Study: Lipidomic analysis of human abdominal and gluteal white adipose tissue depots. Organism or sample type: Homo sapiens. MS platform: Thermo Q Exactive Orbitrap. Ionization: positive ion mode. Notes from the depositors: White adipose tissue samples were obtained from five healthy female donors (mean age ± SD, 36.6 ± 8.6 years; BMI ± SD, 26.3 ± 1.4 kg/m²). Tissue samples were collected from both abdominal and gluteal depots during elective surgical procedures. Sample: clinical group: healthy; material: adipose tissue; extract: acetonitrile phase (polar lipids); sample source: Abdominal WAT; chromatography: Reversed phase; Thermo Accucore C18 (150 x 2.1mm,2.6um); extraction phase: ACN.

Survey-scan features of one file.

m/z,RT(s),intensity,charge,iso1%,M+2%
283.2274,453,4.9e4,-,-,-
435.3275,455,2.4e5,-,-,-
587.3362,455,6.2e4,-,-,-
532.8839,455,4.6e4,-,-,-
558.4027,455,4.2e4,-,-,-
325.2378,455,3.6e4,-,-,-
448.3924,458,4.4e5,-,-,-
828.5563,458,1.0e5,-,-,-
444.4062,458,9.7e4,-,-,-
752.5246,458,8.8e4,-,-,-
374.0640,458,7.3e4,-,-,-
449.3569,461,1.8e5,-,-,-
427.3795,461,1.3e5,-,-,-
556.3656,461,1.1e5,1,43,-
472.4380,461,9.9e4,-,-,-
425.3642,463,1.9e5,-,-,-
661.5297,463,1.8e5,-,-,-
778.5403,463,1.3e5,1,51,-
512.5055,463,1.2e5,-,-,-
470.4218,463,1.1e5,-,-,-
561.3208,463,6.3e4,-,-,-
505.3525,463,5.4e4,-,-,-
463.3202,463,4.9e4,-,-,-
506.4223,466,2.7e5,1,35,-
802.5968,466,1.7e5,1,45,-
307.1911,466,9.3e4,-,-,-
616.4608,466,4.6e4,-,-,-
414.4319,469,2.6e5,1,26,-
800.5820,469,2.5e5,1,56,-
514.3774,469,5.0e4,-,-,-
252.2177,469,4.6e4,-,-,-
708.8222,469,4.6e4,-,-,-
461.3641,471,4.7e5,-,-,-
535.4013,471,2.0e5,-,-,-
499.3214,471,1.3e5,-,-,-
641.8396,471,7.2e4,-,-,-
372.0669,471,6.7e4,-,-,-
824.5814,471,5.8e4,-,-,-
598.4458,471,4.6e4,-,-,-
284.9109,471,4.4e4,-,-,-
804.5559,474,4.7e5,1,52,-
427.8476,474,5.0e4,-,-,-
527.3684,474,4.6e4,-,-,-
601.5249,474,4.6e4,-,-,-
756.5506,474,4.4e4,-,-,-
491.3761,474,4.0e4,-,-,-
302.1452,476,1.1e5,-,-,-
442.1265,476,3.4e4,-,-,-
352.3583,479,8.3e4,-,-,-
687.5454,479,7.1e4,-,-,-
626.5379,479,5.2e4,-,-,-
808.5144,482,3.9e5,1,50,-
640.8360,482,5.7e4,-,-,-
567.3657,482,5.6e4,-,-,-
719.8562,482,5.4e4,-,-,-
709.8269,482,5.4e4,-,-,-
301.9011,482,4.6e4,-,-,-
614.8201,482,4.2e4,-,-,-
490.4032,485,9.3e4,-,-,-
854.5714,487,3.3e5,1,56,-
545.3832,487,1.0e5,-,-,-
612.5577,487,1.0e5,-,-,-
568.4590,487,8.7e4,-,-,-
911.6613,487,6.0e4,-,-,-
520.3344,487,4.5e4,-,-,-
599.5052,490,5.0e5,-,-,-
881.5170,490,4.9e5,-,-,-
625.5208,490,4.3e5,1,43,-
859.5352,490,4.1e5,-,-,-
885.5509,490,4.0e5,1,52,-
530.4429,490,3.1e5,1,33,-
929.5147,490,2.7e5,1,58,-
903.5015,490,2.5e5,-,-,-
372.1369,490,1.0e5,-,-,-
328.2572,490,6.8e4,-,-,-
526.8658,490,5.6e4,-,-,-
409.2726,490,5.3e4,-,-,-
261.0931,490,5.2e4,-,-,-
645.4727,490,5.1e4,-,-,-
401.2188,490,4.5e4,-,-,-
281.2119,490,4.4e4,-,-,-
864.7661,490,4.4e4,-,-,-
686.1836,493,1.2e5,-,-,-
687.1846,493,8.9e4,-,-,-
834.5300,493,8.2e4,1,59,-
467.3181,498,3.8e5,-,-,-
734.4987,498,1.7e5,-,-,-
490.3935,498,1.5e5,-,-,-
445.3360,498,1.1e5,-,-,-
766.5407,498,1.0e5,-,-,-
654.2488,498,8.5e4,-,-,-
312.2538,498,7.9e4,-,-,-
355.0707,498,7.3e4,-,-,-
878.5737,501,3.7e5,1,51,-
462.3628,501,2.8e5,-,-,-
784.5147,501,2.5e5,-,-,-
546.4897,501,2.0e5,1,46,-
852.5584,501,1.8e5,-,-,-
497.3618,501,1.1e5,-,-,-
601.5230,501,9.1e4,-,-,-
883.5286,501,8.2e4,-,-,-
799.5707,501,7.2e4,-,-,-
794.6168,501,5.7e4,-,-,-
647.3850,501,4.5e4,-,-,-
475.3798,504,8.7e4,-,-,-
765.5152,504,8.1e4,-,-,-
476.3092,504,5.7e4,-,-,-
358.1515,504,4.9e4,-,-,-
697.5273,506,5.2e5,1,39,-
270.9784,506,1.0e5,-,-,-
374.5794,506,6.0e4,-,-,-
561.1112,506,5.1e4,-,-,-
260.1579,506,4.7e4,-,-,-
569.3651,509,2.0e5,1,42,-
738.5446,509,8.6e4,-,-,-
726.5058,509,6.9e4,-,-,-
305.9128,509,6.0e4,-,-,-
427.6001,509,5.6e4,-,-,-
356.3895,509,4.7e4,-,-,-
576.4672,512,3.7e5,1,35,-
782.4969,512,2.3e5,-,-,-
742.5394,512,1.1e5,1,62,-
791.5306,512,9.3e4,-,-,-
629.5560,512,5.2e4,-,-,-
252.2176,512,5.0e4,-,-,-
294.2412,512,4.2e4,-,-,-
541.4520,512,4.0e4,-,-,-
569.3863,514,3.6e5,1,32,-
978.8351,514,2.7e5,-,-,-
564.4308,514,2.4e5,-,-,-
971.7329,514,2.1e5,-,-,-
585.3599,514,7.9e4,-,-,-
417.3468,514,7.1e4,-,-,-
726.0243,514,6.1e4,-,-,-
505.3521,514,5.7e4,-,-,-
349.0610,514,5.1e4,-,-,-
301.9009,514,5.1e4,-,-,-
497.4253,514,4.8e4,-,-,-
340.9324,514,4.6e4,-,-,-
856.5872,517,9.5e4,-,-,-
446.8892,517,6.9e4,-,-,-
342.3740,517,6.8e4,-,-,-
453.3992,517,5.3e4,-,-,-
828.5530,522,2.2e5,1,45,-
752.5217,522,1.9e5,1,52,-
874.5580,522,7.4e4,-,-,-
408.9201,522,5.0e4,-,-,-
494.5672,525,1.9e5,1,42,-
808.5155,525,8.4e4,-,-,-
586.5424,525,6.2e4,-,-,-
337.2359,525,5.9e4,-,-,-
803.5990,525,5.8e4,-,-,-
298.2463,525,5.4e4,-,-,-
890.5772,528,2.0e5,-,-,-
628.5529,528,1.0e5,-,-,-
709.8266,528,4.4e4,-,-,-
755.5590,530,2.5e5,-,-,-
810.5300,530,1.9e5,-,-,-
698.5009,530,1.1e5,-,-,-
538.5577,530,6.1e4,-,-,-
764.5444,533,5.0e5,-,-,-
742.5635,533,3.9e5,-,-,-
409.3113,533,2.7e5,-,-,-
727.5781,533,5.2e4,-,-,-
439.8731,533,4.3e4,-,-,-
481.4742,536,1.3e5,-,-,-
412.8541,536,5.6e4,-,-,-
383.3318,536,5.2e4,-,-,-
505.8924,536,4.1e4,-,-,-
802.5377,538,4.7e5,1,51,-
677.5611,538,3.3e5,1,46,-
469.3940,538,6.7e4,-,-,-
257.1371,538,5.6e4,-,-,-
659.5162,538,4.4e4,-,-,-
804.5525,541,3.6e5,-,-,-
634.8777,541,1.4e5,-,-,-
561.8666,541,6.5e4,-,-,-
770.8525,541,5.8e4,-,-,-
256.9627,541,5.7e4,-,-,-
342.8694,541,5.6e4,-,-,-
316.2126,541,4.2e4,-,-,-
441.8886,541,4.0e4,-,-,-
702.8654,543,9.5e4,-,-,-
354.8954,543,8.0e4,-,-,-
782.4926,543,6.1e4,-,-,-
391.1081,543,5.7e4,-,-,-
557.4148,543,5.4e4,-,-,-
719.8560,543,5.0e4,-,-,-
479.2630,543,4.9e4,-,-,-
292.8641,543,4.6e4,-,-,-
453.3443,543,4.2e4,-,-,-
396.9078,543,4.1e4,-,-,-
711.5426,546,3.7e5,1,45,-
692.5243,546,3.3e5,1,40,-
488.8740,546,2.1e5,-,-,-
624.8490,546,1.1e5,-,-,-
272.9451,546,9.5e4,-,-,-
546.8330,546,6.1e4,-,-,-
269.1755,546,5.2e4,-,-,-
721.5869,549,8.0e4,-,-,-
